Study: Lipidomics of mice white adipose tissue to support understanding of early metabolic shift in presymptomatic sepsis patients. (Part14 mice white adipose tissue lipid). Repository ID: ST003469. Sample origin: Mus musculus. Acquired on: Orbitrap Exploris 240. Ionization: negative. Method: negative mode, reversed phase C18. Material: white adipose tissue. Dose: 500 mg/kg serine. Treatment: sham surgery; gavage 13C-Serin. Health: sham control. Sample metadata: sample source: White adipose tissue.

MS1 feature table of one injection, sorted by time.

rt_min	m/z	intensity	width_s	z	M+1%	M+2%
9.13	1037.475	1.3e5	11	-	-	-
9.14	914.534	3.1e5	10	1	45	16
9.14	728.523	2.1e5	12	1	40	-
9.14	836.519	1.8e5	9	-	-	-
9.15	1038.477	1.7e5	10	1	51	-
9.19	687.496	1.9e5	22	-	-	-
9.23	702.507	7.8e5	10	1	43	11
9.23	863.570	2.0e5	10	-	-	-
9.24	881.607	2.3e5	20	-	-	-
9.24	271.921	1.9e5	51	-	-	-
9.25	582.510	2.6e5	8	-	-	-
9.26	730.299	7.2e5	6	1	41	94
9.26	734.294	2.3e5	7	1	44	18
9.26	774.562	1.8e5	7	-	-	-
9.26	848.602	1.5e5	9	1	47	-
9.27	727.458	2.2e5	7	1	44	-
9.28	740.327	6.1e5	6	1	48	71
9.28	659.470	3.4e5	8	1	36	14
9.32	1132.479	1.7e5	7	1	44	-
9.33	731.432	8.6e5	8	1	50	17
9.33	750.355	2.7e5	7	1	46	33
9.33	1019.501	1.4e5	8	1	48	-
9.33	744.550	1.3e5	3	-	-	-
9.34	864.532	1.4e5	21	1	43	-
9.34	1125.461	1.4e5	20	-	-	-
9.35	995.503	5.1e5	17	-	-	-
9.35	889.542	3.3e5	18	-	-	-
9.35	1063.489	2.6e5	8	-	-	-
9.35	950.507	2.4e5	17	1	71	-
9.35	919.558	2.2e5	17	-	-	-
9.35	1065.494	1.5e5	20	-	-	-
9.36	795.551	5.5e5	18	-	-	-
9.36	612.520	2.3e5	8	1	44	-
9.36	750.568	2.1e5	7	1	43	-
9.36	760.386	1.7e5	7	1	50	-
9.36	1458.088	1.6e5	9	-	-	-
9.37	935.536	9.8e5	18	-	-	-
9.37	607.328	1.8e5	14	1	41	-
9.38	636.282	1.5e5	9	1	41	-
9.39	918.555	3.1e5	18	-	-	-
9.39	1459.092	1.4e5	11	1	71	-
9.40	804.674	7.3e5	12	1	44	-
9.40	804.655	6.1e5	12	1	38	-
9.40	888.536	4.8e5	17	-	-	-
9.40	201.147	2.1e5	12	-	-	-
9.40	877.215	1.7e5	12	1	79	61
9.40	805.705	1.3e5	6	-	-	-
9.41	797.549	2.3e5	17	1	32	-
9.43	203.074	1.6e5	10	-	-	-
9.44	1085.127	4.9e5	10	1	105	107
9.44	493.242	4.6e5	137	1	28	-
9.44	203.087	3.6e5	13	-	-	-
9.44	740.523	2.9e5	10	1	46	-
9.44	857.540	2.7e5	18	1	52	-
9.45	522.195	1.9e5	42	-	-	-
9.45	991.509	1.3e5	18	-	-	-
9.46	1009.554	3.9e5	18	1	58	22
9.46	744.553	3.0e5	8	1	64	33
9.46	996.506	2.8e5	17	-	-	-
9.49	796.547	4.9e5	18	-	-	-
9.49	952.509	1.6e5	17	1	64	-
9.50	907.207	7.1e5	10	-	-	-
9.50	908.208	7.0e5	10	1	80	46
9.50	990.165	5.4e5	8	1	82	59
9.50	962.212	3.8e5	8	1	68	44
9.50	936.538	3.6e5	17	-	-	-
9.50	889.197	1.8e5	10	1	78	-
9.50	863.162	1.4e5	10	-	-	-
9.51	856.537	5.9e5	18	-	-	-
9.51	862.533	3.5e5	9	-	-	-
9.51	207.976	2.9e5	58	-	-	-
9.51	737.532	1.8e5	9	1	33	-
9.51	1018.492	1.7e5	21	-	-	-
9.52	727.108	8.7e5	10	1	66	56
9.52	821.565	4.7e5	20	-	-	-
9.52	980.136	3.0e5	8	1	86	101
9.52	924.508	2.0e5	20	-	-	-
9.52	346.018	1.7e5	89	-	-	-
9.52	876.146	1.5e5	9	-	-	-
9.53	1002.520	6.7e5	20	1	50	18
9.53	961.211	4.4e5	8	-	-	-
9.53	1064.491	3.4e5	20	-	-	-
9.53	875.144	1.7e5	10	-	-	-
9.53	956.523	1.5e5	20	1	59	-
9.53	992.496	1.5e5	7	1	74	49
9.53	877.145	1.5e5	8	1	55	-
9.55	750.543	6.8e5	12	1	46	14
9.55	940.550	5.7e5	20	1	55	20
9.55	1070.508	2.1e5	9	-	-	-
9.55	1132.480	1.7e5	8	1	46	-
9.55	801.128	1.4e5	9	-	-	-
9.55	972.106	1.3e5	7	1	62	50
9.56	699.438	4.7e5	8	1	39	12
9.56	760.528	3.7e5	8	1	47	-
9.56	822.567	2.7e5	31	-	-	-
9.56	690.412	1.5e5	8	-	-	-
9.57	221.025	7.3e5	141	-	-	-
9.57	736.528	3.5e5	10	-	-	-
9.57	921.150	2.4e5	8	1	74	82
9.57	981.224	1.5e5	10	1	93	-
9.57	863.536	1.5e5	13	-	-	-
9.58	554.515	7.2e5	8	1	40	7
9.58	691.406	1.4e5	8	1	54	-
9.59	689.408	4.3e5	7	-	-	-
9.59	617.511	3.5e5	7	1	37	-
9.59	679.380	1.5e5	6	1	41	54
9.60	590.492	8.8e5	8	1	39	37
9.60	774.542	1.7e5	12	-	-	-
9.60	913.581	1.3e5	8	1	52	-
9.61	231.932	1.6e5	26	-	-	-
9.64	661.369	5.2e5	8	1	39	71
9.64	652.473	4.4e5	8	1	45	-
9.66	536.504	2.1e5	9	1	38	-
9.69	984.549	6.3e5	12	-	-	-
9.69	1052.536	2.7e5	12	1	62	-
9.69	845.565	2.0e5	11	-	-	-
9.69	846.562	1.7e5	12	-	-	-
9.70	686.513	1.6e5	15	-	-	-
9.70	938.554	1.5e5	14	1	87	-
9.70	926.513	1.3e5	12	1	50	-
9.71	920.497	3.1e5	11	1	59	-
9.71	1045.517	1.7e5	14	1	65	-
9.71	1114.507	1.5e5	12	1	46	39
9.71	912.550	1.4e5	12	-	-	-
9.72	990.565	2.5e5	12	1	69	-
9.72	906.554	2.0e5	11	1	52	-
9.72	988.484	1.4e5	12	-	-	-
9.73	844.562	3.8e5	12	-	-	-
9.73	985.552	3.5e5	12	-	-	-
9.73	1085.128	3.3e5	10	-	-	-
9.73	914.550	1.8e5	13	1	58	32
9.73	593.122	1.6e5	12	-	-	-
9.73	968.571	1.4e5	12	1	58	40
9.74	858.525	5.0e5	12	1	57	-
9.74	1087.127	3.3e5	10	1	65	-
9.74	873.669	1.9e5	11	1	61	-
9.74	461.116	1.6e5	23	1	40	28
9.74	847.580	1.5e5	16	1	51	-
9.74	1015.089	1.4e5	10	1	56	-
9.75	960.548	5.5e5	17	1	56	-
9.75	871.581	1.6e5	13	-	-	-
9.75	1013.088	1.5e5	9	-	-	-
9.75	726.624	1.4e5	9	1	53	-
9.75	1059.568	1.3e5	12	-	-	-
9.76	1028.536	2.4e5	18	1	61	-
9.76	966.558	2.4e5	34	1	51	-
9.76	882.552	1.5e5	16	-	-	-
9.76	1021.517	1.5e5	15	1	61	-
9.77	820.563	3.3e5	16	-	-	-
9.79	900.584	1.6e5	17	1	26	-
9.82	210.950	6.8e5	56	-	-	-
9.82	816.554	1.6e5	10	-	-	-
9.83	690.508	2.9e5	9	-	-	-
9.83	728.328	1.4e5	7	1	41	69
9.83	720.295	1.4e5	9	1	47	53
9.85	880.606	9.2e5	11	1	60	17
9.85	612.520	3.4e5	8	1	37	-
9.85	229.874	2.8e5	43	-	-	-
9.86	736.528	8.5e5	13	1	51	-
9.86	680.508	1.5e5	9	-	-	-
9.86	718.297	1.4e5	9	1	45	-
9.87	1025.160	2.3e5	11	-	-	-
9.88	775.549	2.7e5	13	1	56	-
9.88	1072.166	2.4e5	10	1	90	63
9.88	1071.167	2.2e5	11	-	-	-
9.89	698.513	3.8e5	13	1	44	-
9.92	624.521	1.3e5	10	-	-	-
9.94	793.554	6.1e5	21	-	-	-
9.97	242.943	2.6e5	39	-	-	-
10.03	528.199	1.5e5	10	1	32	98
10.05	983.205	1.4e5	10	-	-	-
10.07	766.539	4.3e5	11	1	48	15
10.07	608.526	2.4e5	10	1	49	-
10.09	724.528	9.1e5	11	1	41	16
10.09	555.384	6.3e5	9	1	41	-
10.09	960.548	6.0e5	11	-	-	-
10.09	256.955	5.7e5	58	-	-	-
10.09	899.581	4.8e5	12	1	33	-
10.09	833.600	3.8e5	12	1	17	-
10.09	838.597	3.2e5	11	1	52	23
10.09	888.550	1.5e5	12	1	53	-
10.09	967.568	1.5e5	12	-	-	-
10.09	1090.507	1.3e5	12	1	51	21
10.09	694.523	1.3e5	9	1	35	-
10.10	626.537	1.9e5	9	1	50	-
10.10	847.580	1.7e5	10	-	-	-
10.13	820.562	3.5e5	12	1	52	36
10.14	898.578	9.6e5	12	-	-	-
10.14	1028.536	2.8e5	13	1	57	17
10.14	966.564	2.6e5	12	-	-	-
10.14	882.553	1.7e5	11	1	57	24
10.15	686.513	8.7e5	10	1	42	13
10.15	875.144	8.1e5	9	1	84	76
10.15	803.105	3.2e5	10	1	75	62
10.15	961.552	3.0e5	12	1	36	-
10.17	975.438	1.3e5	11	-	-	-
10.18	856.606	6.6e5	17	-	-	-
10.19	846.481	7.0e5	11	1	48	20
10.19	512.166	2.5e5	51	1	28	-
10.19	271.921	2.1e5	39	-	-	-
10.19	830.508	1.4e5	11	1	62	-
10.19	861.446	1.4e5	11	-	-	-
10.19	1044.426	1.4e5	11	1	46	22
10.20	239.949	4.1e5	54	-	-	-
10.20	225.897	3.2e5	55	-	-	-
10.20	976.439	2.0e5	11	1	50	18
10.20	774.482	1.8e5	11	1	49	-
10.20	742.620	1.7e5	10	-	-	-
10.21	914.468	3.8e5	11	1	54	18
10.21	857.609	3.2e5	18	1	33	-
10.21	814.490	1.6e5	11	1	47	-
10.21	862.452	1.6e5	11	1	50	32
10.21	800.484	1.3e5	10	-	-	-
10.22	852.498	2.7e5	11	1	57	-
10.23	494.106	1.9e5	35	-	-	-
10.23	982.455	1.5e5	12	1	49	-
10.23	308.908	1.5e5	38	-	-	-
10.25	502.138	3.6e5	39	-	-	-
10.25	504.135	2.3e5	35	-	-	-
10.25	953.121	1.3e5	14	1	89	87
10.26	263.889	1.8e5	36	-	-	-
10.28	215.868	4.9e5	39	-	-	-
10.28	341.049	1.6e5	38	-	-	-
10.29	217.866	3.3e5	39	-	-	-
10.29	261.892	2.8e5	36	-	-	-
10.30	219.845	9.4e5	36	-	-	-
10.30	221.842	6.2e5	36	-	-	-
10.30	207.837	4.6e5	37	-	-	-
10.30	733.547	3.5e5	10	1	48	16
10.31	255.822	2.1e5	16	-	-	-
10.32	737.532	3.1e5	11	1	28	-
10.32	257.819	2.0e5	17	-	-	-
10.33	205.840	5.0e5	36	-	-	-
10.33	229.920	3.1e5	39	-	-	-
10.33	231.918	2.0e5	38	-	-	-
10.33	936.110	1.6e5	10	1	72	74
10.36	736.528	6.5e5	11	-	-	-
10.38	1086.129	2.5e5	11	1	98	-
10.40	762.566	8.4e5	12	1	43	16
10.40	932.106	1.5e5	8	1	72	68
10.41	756.314	6.9e5	12	1	49	110
10.41	766.344	4.5e5	11	1	52	-
10.41	907.207	3.5e5	9	1	76	62
10.41	760.310	2.6e5	12	-	-	-
10.41	1088.126	1.9e5	9	1	58	-
10.41	769.344	1.3e5	14	-	-	-
10.42	817.157	4.2e5	10	1	83	70
10.42	1085.127	2.8e5	9	-	-	-
10.42	461.116	1.5e5	12	-	-	-
10.43	727.107	1.4e5	12	-	-	-
10.44	757.447	2.3e5	9	1	65	-
10.44	851.510	2.1e5	11	1	48	-
10.44	203.074	1.5e5	12	-	-	-
10.44	1087.424	1.5e5	10	1	48	-
10.44	981.464	1.5e5	7	-	-	-
10.44	1138.147	1.3e5	10	-	-	-
10.45	768.341	3.3e5	10	-	-	-
10.45	685.486	2.9e5	9	-	-	-
10.45	864.505	2.7e5	12	-	-	-
10.45	1032.470	2.2e5	10	-	-	-
10.46	964.483	5.6e5	14	-	-	-
10.46	1165.123	3.8e5	13	-	-	-
10.46	824.497	3.4e5	10	1	53	58
10.46	1130.173	2.2e5	10	-	-	-
10.46	1112.146	1.9e5	11	-	-	-
10.46	957.465	1.9e5	12	1	59	-
10.46	966.490	1.6e5	10	-	-	-
10.46	1131.118	1.3e5	10	1	69	-
10.48	315.075	8.5e5	10	-	-	-
10.48	1051.249	6.6e5	10	1	79	78
10.48	1166.121	5.0e5	12	1	69	51
10.48	902.513	4.7e5	12	-	-	-
10.48	1121.135	3.4e5	13	-	-	-
10.48	1033.246	2.9e5	8	1	28	-
10.48	1122.174	2.3e5	10	1	102	-
10.48	850.500	2.1e5	10	-	-	-
10.48	1026.108	1.8e5	5	3	167	-
10.48	1025.143	1.7e5	9	-	-	-
10.48	971.511	1.6e5	11	1	57	-
10.48	887.469	1.4e5	12	-	-	-
10.48	928.514	1.4e5	12	-	-	-
10.49	297.047	7.9e5	9	1	22	-
10.49	810.526	6.3e5	14	-	-	-
10.49	203.087	4.3e5	12	-	-	-
10.49	1174.151	3.7e5	11	1	112	104
10.49	880.519	2.2e5	10	1	81	-
10.49	886.480	2.0e5	12	-	-	-
10.49	1140.087	1.8e5	12	-	-	-
10.49	980.457	1.5e5	12	-	-	-
10.49	343.994	1.4e5	18	-	-	-
10.49	1152.130	1.4e5	13	-	-	-
10.49	956.456	1.4e5	8	-	-	-
10.49	1069.143	1.3e5	10	1	65	68
10.50	240.059	7.9e5	9	1	11	-
10.50	241.056	7.2e5	9	-	-	-
10.50	1164.122	4.8e5	11	-	-	-
10.50	965.487	3.4e5	10	-	-	-
10.50	911.461	3.2e5	11	1	82	-
10.50	873.499	2.2e5	10	-	-	-
10.50	1183.129	1.4e5	9	1	92	86
10.50	1033.474	1.3e5	10	-	-	-
10.51	1032.247	7.1e5	8	-	-	-
10.51	225.025	4.7e5	10	-	-	-
10.51	1129.174	4.4e5	12	-	-	-
10.51	316.076	2.1e5	8	-	-	-
10.51	1094.442	1.8e5	13	1	68	-
10.51	865.509	1.5e5	12	-	-	-
10.51	1137.246	1.4e5	9	1	114	-
10.52	224.027	6.9e5	10	-	-	-
10.52	811.529	3.4e5	15	-	-	-
10.52	1047.240	3.3e5	10	1	49	-
10.52	1142.085	3.0e5	14	1	87	80
10.52	1050.250	1.6e5	10	-	-	-
10.53	1120.136	6.9e5	12	-	-	-
10.53	872.496	3.7e5	14	-	-	-
10.53	1113.150	2.4e5	13	-	-	-
10.53	903.516	2.3e5	12	1	60	-
10.53	940.483	2.1e5	14	1	67	-
10.53	1177.151	2.1e5	10	-	-	-
10.53	1141.086	1.9e5	12	-	-	-
10.53	888.467	1.5e5	9	1	50	-
10.54	878.513	1.7e5	9	1	50	-
10.54	1153.131	1.6e5	13	1	63	-
10.55	750.544	4.8e5	13	1	56	-
10.56	1102.116	1.3e5	14	-	-	-
10.59	1025.168	2.0e5	7	-	-	-
10.59	595.100	1.7e5	10	-	-	-
10.60	581.526	1.5e5	10	-	-	-
10.64	840.612	7.2e5	12	1	55	-
10.66	893.155	2.8e5	12	-	-	-
10.66	895.154	2.1e5	12	-	-	-
10.66	1011.200	1.6e5	11	1	91	83
10.67	675.412	1.4e5	10	1	38	-
10.68	574.497	9.0e5	10	1	41	33
10.69	601.516	7.1e5	9	1	41	11
10.69	663.385	4.6e5	9	1	44	60
10.69	965.195	2.7e5	13	1	87	88
10.69	894.156	2.3e5	11	-	-	-
10.69	683.442	2.0e5	9	1	45	-
10.70	652.513	5.6e5	10	1	43	11
10.70	673.414	3.6e5	11	1	46	-
10.74	341.049	1.5e5	17	-	-	-
10.75	704.327	2.1e5	9	1	37	55
10.76	694.298	2.7e5	9	1	42	94
10.84	766.586	2.1e5	14	1	21	-
10.85	626.536	1.9e5	12	1	43	-
10.87	765.584	7.4e5	13	-	-	-
10.87	886.578	1.6e5	14	-	-	-
10.87	832.564	1.5e5	13	-	-	-
10.88	759.562	1.4e5	11	1	52	-
10.88	780.336	1.3e5	11	1	48	-
10.89	776.340	3.5e5	10	1	46	103
10.90	872.498	2.2e5	12	1	49	17
10.90	743.139	2.0e5	10	1	65	52
10.91	810.526	3.5e5	11	1	45	17
10.92	820.597	2.5e5	13	1	22	-
10.92	924.594	1.4e5	11	1	54	-
10.94	768.554	3.0e5	16	1	51	17
10.94	873.669	1.8e5	14	1	63	23
10.94	786.369	1.7e5	11	-	-	-
10.94	954.122	1.5e5	13	-	-	-
10.94	1131.132	1.5e5	11	1	86	84
10.97	955.120	1.5e5	11	1	59	-
10.98	953.121	1.8e5	12	-	-	-
10.99	948.489	2.1e5	11	1	48	-
10.99	886.518	1.7e5	12	1	63	27
11.00	818.531	5.6e5	12	1	62	16
11.00	880.501	3.5e5	13	1	58	-
11.00	1071.167	3.2e5	10	1	90	82
11.00	782.329	2.0e5	21	-	-	-
11.01	784.327	1.9e5	21	1	46	38
11.02	904.503	1.4e5	11	-	-	-
11.03	666.312	6.3e5	11	1	37	63
11.03	660.277	4.5e5	11	1	37	13
11.03	657.416	2.7e5	9	1	37	-
11.03	653.442	2.6e5	10	1	45	12
11.04	585.454	3.9e5	9	1	34	9
11.04	842.531	1.8e5	10	1	55	-
11.08	790.596	7.3e5	21	1	47	16
11.13	882.622	1.4e5	19	1	56	-
11.14	1025.161	5.7e5	21	1	96	96
11.14	664.309	3.3e5	11	1	35	-
11.17	844.606	1.5e5	23	-	-	-
11.23	868.606	2.1e5	13	1	59	-
11.29	1071.167	2.0e5	11	1	89	89
11.30	776.556	4.5e5	27	1	50	-
11.31	730.539	1.3e5	13	1	53	-
11.32	288.936	2.1e5	159	-	-	-
11.32	440.889	1.8e5	158	-	-	-
11.33	674.513	4.5e5	12	1	43	11
11.35	304.914	6.4e5	161	-	-	-
11.36	733.447	3.5e5	10	1	43	12
11.36	660.489	1.6e5	10	-	-	-
11.37	742.343	8.4e5	11	1	41	64
11.37	661.486	7.0e5	9	1	42	11
11.37	736.309	5.6e5	11	1	43	14
11.37	682.299	3.7e5	11	1	39	98
11.37	776.321	1.6e5	9	1	49	71
11.38	743.138	7.2e5	9	1	67	57
11.38	626.536	5.6e5	10	1	39	10
